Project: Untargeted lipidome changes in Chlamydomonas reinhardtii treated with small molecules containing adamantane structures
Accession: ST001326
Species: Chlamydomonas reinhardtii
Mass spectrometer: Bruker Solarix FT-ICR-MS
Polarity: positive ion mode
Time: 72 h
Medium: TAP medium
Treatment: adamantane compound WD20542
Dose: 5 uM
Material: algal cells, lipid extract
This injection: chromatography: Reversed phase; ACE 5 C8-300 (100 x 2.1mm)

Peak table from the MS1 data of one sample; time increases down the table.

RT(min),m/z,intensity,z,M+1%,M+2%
21.43,798.535,6.5e6,1,56,21
21.44,1510.514,6.8e6,1,92,48
21.44,927.487,3.8e6,-,-,-
21.44,1515.907,2.8e6,1,107,45
21.45,769.450,4.6e6,-,-,-
21.45,764.345,3.5e6,1,40,-
21.45,769.354,3.5e6,1,48,-
21.45,799.496,2.3e6,1,38,-
21.45,755.391,1.9e6,2,95,-
21.46,766.501,6.4e6,1,19,-
21.46,799.449,1.8e6,1,29,-
21.48,1945.014,2.8e6,-,-,-
21.48,780.534,2.1e6,-,-,-
21.49,769.403,2.7e6,-,-,-
21.49,780.505,2.2e6,-,-,-
21.49,784.550,1.9e6,-,-,-
21.51,799.507,1.7e6,-,-,-
21.57,645.117,2.2e6,-,-,-
21.57,646.050,2.1e6,-,-,-
21.61,762.536,1.7e6,-,-,-
21.62,1940.781,4.7e6,-,-,-
21.62,1924.132,3.0e6,-,-,-
21.64,766.455,5.5e6,-,-,-
21.64,1932.435,5.1e6,-,-,-
21.64,1928.277,4.2e6,-,-,-
21.64,738.478,2.9e6,1,44,-
21.64,738.448,2.8e6,1,50,-
21.64,645.535,2.3e6,-,-,-
21.64,933.526,1.9e6,1,52,-
21.64,933.460,1.8e6,1,74,-
21.64,738.393,1.7e6,1,48,-
21.65,1936.604,5.5e6,-,-,-
21.65,464.319,2.0e6,2,57,-
21.66,738.499,2.7e6,1,47,-
21.67,1932.413,5.1e6,-,-,-
21.67,772.518,2.1e6,-,-,-
21.67,382.273,1.9e6,-,-,-
21.68,309.528,3.1e6,3,38,-
21.68,309.514,2.9e6,3,47,-
21.69,769.470,4.0e6,1,51,-
21.69,645.631,2.8e6,-,-,-
21.69,1838.402,2.5e6,1,122,84
21.69,1484.943,2.3e6,-,-,-
21.69,646.096,2.2e6,-,-,-
21.69,645.166,2.2e6,-,-,-
21.69,667.482,2.0e6,1,43,-
21.70,464.336,3.3e6,2,49,-
21.72,769.423,4.0e6,1,46,-
21.72,464.313,2.7e6,2,53,-
21.72,254.837,2.5e6,-,-,-
21.72,956.494,2.0e6,-,-,-
21.72,1351.855,1.9e6,1,86,45
21.72,2049.219,1.9e6,-,-,-
21.73,770.451,2.3e6,-,-,-
21.73,382.297,2.1e6,-,-,-
21.73,1485.949,2.0e6,1,57,-
21.73,2048.715,1.8e6,1,103,-
21.74,1674.729,7.4e6,1,103,60
21.74,382.753,6.8e6,2,28,-
21.74,837.398,3.2e6,2,89,-
21.74,1865.070,2.0e6,1,104,72
21.74,1484.847,1.8e6,1,68,-
21.75,923.438,3.5e6,1,85,-
21.75,806.537,2.0e6,-,-,-
21.77,1515.912,7.8e6,1,78,39
21.77,585.375,3.4e6,-,-,-
21.77,191.130,3.3e6,-,-,-
21.77,805.505,3.2e6,-,-,-
21.77,769.399,2.8e6,1,57,-
21.77,646.128,2.2e6,-,-,-
21.77,1515.463,1.9e6,1,90,53
21.77,1675.288,1.9e6,-,-,-
21.78,254.831,7.7e6,3,45,-
21.78,1514.879,7.0e6,-,-,-
21.78,1700.912,6.1e6,1,105,-
21.78,755.609,4.9e6,2,94,-
21.78,191.126,4.5e6,-,-,-
21.78,477.259,4.3e6,2,61,-
21.78,923.490,4.2e6,1,72,38
21.78,805.538,3.1e6,-,-,-
21.78,586.445,3.1e6,1,48,-
21.78,477.278,2.4e6,2,61,-
21.78,1516.003,2.3e6,-,-,-
21.78,954.344,2.2e6,1,50,-
21.78,503.768,2.1e6,3,95,-
21.78,633.456,2.0e6,-,-,-
21.78,805.412,1.9e6,1,53,-
21.78,600.442,1.8e6,-,-,-
21.79,1940.803,4.7e6,-,-,-
21.79,1700.460,2.5e6,1,102,63
21.79,1536.973,2.2e6,1,97,60
21.79,1700.799,2.1e6,-,-,-
21.79,667.458,1.8e6,1,58,-
21.80,1515.818,6.4e6,1,98,-
21.80,254.841,5.5e6,3,38,-
21.80,254.838,5.1e6,3,41,-
21.80,2258.964,3.2e6,-,-,-
21.80,805.465,3.1e6,1,44,-
21.80,645.633,2.6e6,-,-,-
21.80,790.528,2.4e6,-,-,-
21.80,651.507,1.9e6,1,47,-
21.80,645.170,1.8e6,-,-,-
21.80,191.134,1.8e6,-,-,-
21.80,191.377,1.8e6,-,-,-
21.80,806.505,1.7e6,-,-,-
21.82,585.427,7.6e6,1,47,-
21.82,1701.028,7.3e6,1,98,56
21.82,2257.280,5.3e6,-,-,-
21.82,956.593,4.3e6,1,31,-
21.82,633.496,4.0e6,1,43,-
21.82,1702.914,3.9e6,-,-,-
21.82,755.566,3.3e6,1,45,-
21.82,1536.885,2.7e6,-,-,-
21.82,1510.192,2.6e6,-,-,-
21.82,790.488,2.3e6,-,-,-
21.82,756.613,2.1e6,-,-,-
21.82,1448.865,2.1e6,1,100,-
21.83,585.442,7.5e6,-,-,-
21.83,382.289,5.5e6,2,35,-
21.83,1448.977,3.8e6,1,86,56
21.83,755.443,3.5e6,2,90,-
21.83,254.854,3.1e6,3,27,-
21.83,254.867,2.3e6,-,-,-
21.83,1514.530,1.9e6,-,-,-
21.83,1701.731,1.9e6,-,-,-
21.83,765.630,1.8e6,-,-,-
21.84,382.278,6.6e6,2,28,-
21.84,254.846,5.3e6,3,24,-
21.84,667.501,3.1e6,1,39,-
21.84,633.475,2.8e6,1,42,-
21.84,645.597,2.6e6,-,-,-
21.84,790.451,2.3e6,-,-,-
21.84,1512.382,2.0e6,-,-,-
21.84,772.555,2.0e6,1,47,-
21.84,764.075,1.7e6,-,-,-
21.85,382.296,2.2e6,2,38,-
21.86,585.409,5.7e6,1,39,-
21.86,782.490,3.0e6,-,-,-
21.87,764.626,2.8e6,-,-,-
21.88,766.570,7.1e6,-,-,-
21.88,391.279,2.0e6,-,-,-
21.88,783.559,1.9e6,1,52,-
21.88,645.621,1.9e6,-,-,-
21.88,772.514,1.7e6,-,-,-
21.89,1580.714,2.7e6,1,104,61
21.89,765.339,2.6e6,-,-,-
21.89,903.537,2.4e6,1,72,-
21.89,1580.475,2.3e6,1,108,65
21.92,767.564,3.7e6,1,45,-
21.92,782.441,2.4e6,1,48,-
21.92,391.256,2.1e6,-,-,-
21.92,768.537,1.9e6,-,-,-
21.92,646.061,1.8e6,-,-,-
21.93,417.233,5.0e6,2,45,-
21.93,748.503,2.2e6,-,-,-
21.94,1936.592,5.7e6,-,-,-
21.94,1932.422,5.2e6,-,-,-
21.95,767.551,3.7e6,-,-,-
21.96,763.977,1.8e6,-,-,-
21.97,767.529,3.0e6,-,-,-
21.98,645.545,2.6e6,-,-,-
21.98,646.009,1.9e6,-,-,-
21.99,1940.800,4.5e6,-,-,-
21.99,645.077,2.2e6,-,-,-
21.99,748.533,2.0e6,1,54,-
22.00,645.562,1.9e6,-,-,-
22.02,798.504,3.3e6,-,-,-
22.03,1932.447,5.0e6,-,-,-
22.05,955.551,7.0e6,1,37,-
22.05,1928.283,4.2e6,-,-,-
22.05,785.552,3.4e6,-,-,-
22.08,792.543,1.8e6,1,62,-
22.09,1702.932,1.8e6,-,-,-
22.09,905.532,1.8e6,1,58,-
22.09,730.479,1.7e6,1,54,-
22.10,1924.135,2.9e6,-,-,-
22.10,1516.820,1.8e6,-,-,-
22.12,383.242,7.8e6,2,42,-
22.12,798.533,4.9e6,1,59,-
22.12,782.548,4.2e6,1,68,-
22.12,730.506,2.8e6,-,-,-
22.12,1514.543,2.4e6,1,100,46
22.13,764.507,5.2e6,1,51,-
22.13,587.423,2.4e6,1,47,-
22.14,1514.904,4.6e6,1,113,-
22.14,798.445,3.4e6,1,51,-
22.14,383.255,2.4e6,-,-,-
22.14,587.438,2.3e6,1,45,-
22.14,799.556,2.3e6,-,-,-
22.15,1940.786,4.5e6,-,-,-
22.15,800.548,3.2e6,-,-,-
22.15,645.093,2.3e6,-,-,-
22.16,764.530,5.8e6,-,-,-
22.16,792.506,1.7e6,-,-,-
22.18,784.549,6.6e6,-,-,-
22.18,798.503,3.5e6,-,-,-
22.18,646.022,2.2e6,-,-,-
22.18,905.506,2.1e6,-,-,-
22.18,1509.872,1.9e6,1,59,-
22.18,1508.945,1.8e6,-,-,-
22.19,765.534,2.9e6,-,-,-
22.20,790.543,1.7e6,-,-,-
22.21,782.533,5.3e6,-,-,-
22.21,760.383,2.6e6,-,-,-
22.21,904.500,2.3e6,-,-,-
22.21,645.625,2.1e6,-,-,-
22.23,760.437,3.6e6,-,-,-
22.23,571.430,2.9e6,1,40,-
22.23,571.445,2.3e6,-,-,-
22.23,799.508,1.8e6,-,-,-
22.24,760.475,4.8e6,1,47,23
22.26,646.069,2.1e6,-,-,-
22.28,800.520,2.1e6,-,-,-
22.33,930.330,5.8e6,1,61,-
22.33,465.788,5.1e6,2,30,-
22.33,1928.261,4.2e6,-,-,-
22.34,1674.008,2.5e6,-,-,-
22.34,887.420,2.2e6,-,-,-
22.35,830.493,5.1e6,-,-,-
22.36,800.580,1.9e6,-,-,-
22.36,810.475,1.9e6,-,-,-
22.37,768.559,6.3e6,-,-,-
22.37,798.567,2.1e6,1,47,-
22.37,1104.527,1.9e6,1,65,-
22.38,1843.863,5.4e6,1,58,-
22.38,645.500,2.6e6,-,-,-
22.38,645.964,1.9e6,-,-,-
22.39,768.584,7.7e6,1,53,-
22.39,764.526,4.8e6,-,-,-
22.39,310.186,4.2e6,3,53,-
22.39,785.551,3.4e6,-,-,-
22.39,769.532,3.0e6,-,-,-
22.39,1673.002,2.9e6,-,-,-
22.39,1842.430,2.8e6,1,120,77
22.39,887.471,2.4e6,1,86,38
22.39,232.644,2.1e6,-,-,-
22.39,747.519,1.9e6,-,-,-
22.40,764.499,4.7e6,-,-,-
22.40,310.201,4.3e6,3,47,-
22.40,784.569,3.1e6,1,56,-
22.40,310.194,2.3e6,3,47,-
22.40,935.468,2.3e6,-,-,-
22.40,746.489,1.9e6,1,60,-
22.40,310.213,1.9e6,-,-,-
22.40,790.561,1.7e6,-,-,-
22.41,232.648,2.1e6,-,-,-
22.41,784.456,1.9e6,1,48,-
22.43,910.344,7.0e6,1,47,19
22.43,957.564,6.3e6,-,-,-
22.43,746.540,4.9e6,1,51,-
22.43,454.725,3.6e6,2,78,-
22.43,1675.019,2.7e6,-,-,-
22.43,1869.102,2.0e6,1,116,79
22.44,912.484,2.6e6,1,34,-
22.44,1678.493,2.6e6,1,94,56
22.44,891.541,2.4e6,1,48,-
22.45,956.426,7.9e6,1,57,-
22.45,764.551,5.6e6,1,51,-
22.45,792.512,5.4e6,-,-,-
22.45,993.612,2.9e6,1,82,29
22.45,1705.047,2.8e6,1,99,-
22.45,810.492,2.5e6,-,-,-
22.45,765.526,2.3e6,-,-,-
22.45,993.508,1.9e6,1,93,-
22.45,764.478,1.8e6,1,49,-
22.45,454.743,1.8e6,2,71,-
22.45,956.362,1.8e6,1,62,-
22.46,792.539,6.1e6,1,47,-
22.46,830.423,6.0e6,1,54,19
22.46,478.267,3.9e6,2,49,-
22.46,451.738,3.7e6,2,62,-
22.46,746.515,3.7e6,-,-,-
22.46,935.534,3.1e6,1,61,-
22.46,1819.783,2.2e6,1,98,79
22.46,1749.043,1.9e6,1,94,58
22.46,478.286,1.9e6,2,55,-
22.47,830.477,7.2e6,1,48,19
22.47,792.463,4.1e6,1,61,-
22.47,1819.999,3.7e6,1,114,91
22.47,769.561,3.0e6,-,-,-
22.47,792.420,2.7e6,1,52,-
22.47,415.252,2.5e6,-,-,-
22.47,1676.023,2.2e6,-,-,-
22.47,1679.777,2.2e6,-,-,-
22.47,810.444,1.8e6,-,-,-
22.48,1928.237,4.2e6,-,-,-
22.48,905.513,3.7e6,1,31,-
22.48,935.562,3.0e6,-,-,-
22.48,810.518,2.6e6,1,51,-
22.48,1103.521,2.6e6,-,-,-
22.49,785.558,5.2e6,-,-,-
22.49,633.496,3.4e6,1,42,-
22.49,793.513,3.1e6,-,-,-
22.49,1020.646,1.8e6,-,-,-
22.50,836.487,6.2e6,1,44,15
22.50,1196.777,2.5e6,-,-,-
22.50,793.582,2.3e6,-,-,-
22.51,836.399,3.7e6,1,52,-
22.51,1924.117,2.9e6,-,-,-
22.51,1944.992,2.9e6,-,-,-
22.51,905.453,2.5e6,-,-,-
22.53,730.544,3.8e6,1,52,-
22.53,1579.006,2.8e6,1,87,49
22.53,633.479,2.7e6,-,-,-
22.53,1678.773,2.6e6,-,-,-
22.53,1194.701,2.0e6,-,-,-
22.53,418.240,1.7e6,2,39,-
22.54,1194.769,6.9e6,1,76,-
22.54,726.512,6.1e6,1,51,-
22.54,836.453,3.9e6,1,54,-
22.54,1584.986,2.5e6,1,102,52
22.54,383.298,2.2e6,2,49,-
22.54,1520.851,1.9e6,-,-,-
22.54,912.468,1.9e6,-,-,-
22.54,965.542,1.7e6,-,-,-
22.55,383.265,6.7e6,-,-,-
22.55,1656.820,6.6e6,1,71,45
22.55,383.254,4.4e6,2,39,-
22.55,1656.683,2.7e6,1,82,-
22.56,792.579,4.4e6,-,-,-
22.56,807.553,3.8e6,1,67,-
22.56,771.462,3.5e6,-,-,-
22.56,587.457,2.3e6,1,43,-
22.56,255.513,2.0e6,-,-,-
22.57,768.469,6.8e6,-,-,-
22.57,1514.542,5.2e6,3,282,-
22.57,1515.546,4.9e6,3,280,-
22.57,1940.774,4.5e6,-,-,-
22.57,1519.937,3.3e6,1,84,43
22.57,771.486,3.1e6,1,50,-
22.57,1516.551,2.8e6,3,281,-
22.57,255.502,2.7e6,3,39,-
22.57,807.480,2.6e6,-,-,-
22.57,587.443,2.4e6,-,-,-
22.57,1195.706,2.1e6,1,52,-
22.57,587.428,1.9e6,-,-,-
22.57,807.427,1.8e6,1,42,-
22.58,748.532,6.4e6,1,53,-
22.58,1655.816,5.8e6,-,-,-
22.58,748.506,3.5e6,-,-,-
22.58,1655.413,2.7e6,1,118,88
22.59,807.527,3.5e6,1,57,-
22.59,794.594,2.5e6,-,-,-
22.59,771.440,2.0e6,-,-,-
22.59,1519.835,1.8e6,-,-,-
22.60,1928.247,4.1e6,-,-,-
22.60,1669.803,3.1e6,-,-,-
22.60,834.584,1.7e6,1,54,-
22.61,1528.973,5.0e6,1,95,57
22.61,955.512,3.4e6,-,-,-
22.61,794.525,2.0e6,-,-,-
22.63,903.508,7.4e6,-,-,-
22.63,780.402,2.8e6,1,43,-
22.63,780.454,2.8e6,-,-,-
22.63,955.415,2.3e6,-,-,-
22.63,769.513,2.2e6,-,-,-
22.63,645.571,2.2e6,-,-,-
22.63,730.519,2.0e6,-,-,-
22.63,925.464,1.7e6,-,-,-
22.64,591.460,2.3e6,-,-,-
22.64,390.237,2.1e6,-,-,-
22.65,726.484,4.2e6,-,-,-
22.65,763.472,3.0e6,-,-,-
22.65,784.552,2.6e6,-,-,-
22.66,780.515,6.1e6,-,-,-
22.66,763.496,3.1e6,-,-,-
22.66,591.476,2.3e6,1,51,-
22.66,793.552,2.0e6,-,-,-
22.66,774.455,2.0e6,1,52,-
22.66,726.460,1.8e6,1,52,-
22.66,1542.960,1.7e6,1,81,-
22.67,1924.067,2.8e6,-,-,-
22.67,1669.398,2.2e6,1,126,94
22.67,968.550,1.7e6,-,-,-
22.67,749.509,1.7e6,-,-,-
22.68,781.500,5.4e6,-,-,-
22.68,925.504,3.6e6,-,-,-
22.68,774.531,2.7e6,-,-,-
22.68,645.555,2.6e6,2,71,-
22.68,763.447,2.3e6,-,-,-
22.68,727.487,2.2e6,1,28,-
22.68,591.489,2.1e6,-,-,-
22.68,646.018,2.0e6,-,-,-
22.68,967.447,1.7e6,-,-,-
22.69,774.570,3.8e6,1,48,-
22.71,1940.731,4.4e6,-,-,-
22.71,967.547,2.6e6,-,-,-
22.74,926.507,2.8e6,1,55,-
22.75,1932.364,4.9e6,-,-,-
22.75,1816.696,4.1e6,1,53,-
22.76,925.413,2.8e6,1,65,-
22.76,454.285,1.9e6,2,49,-
22.78,454.250,6.1e6,2,47,-
22.78,792.547,3.3e6,-,-,-
22.78,589.459,2.0e6,-,-,-
22.78,1521.019,2.0e6,-,-,-
22.79,1816.303,4.1e6,-,-,-
22.79,1658.428,1.9e6,3,175,-
22.79,645.542,1.8e6,-,-,-
22.80,384.250,6.7e6,2,42,-
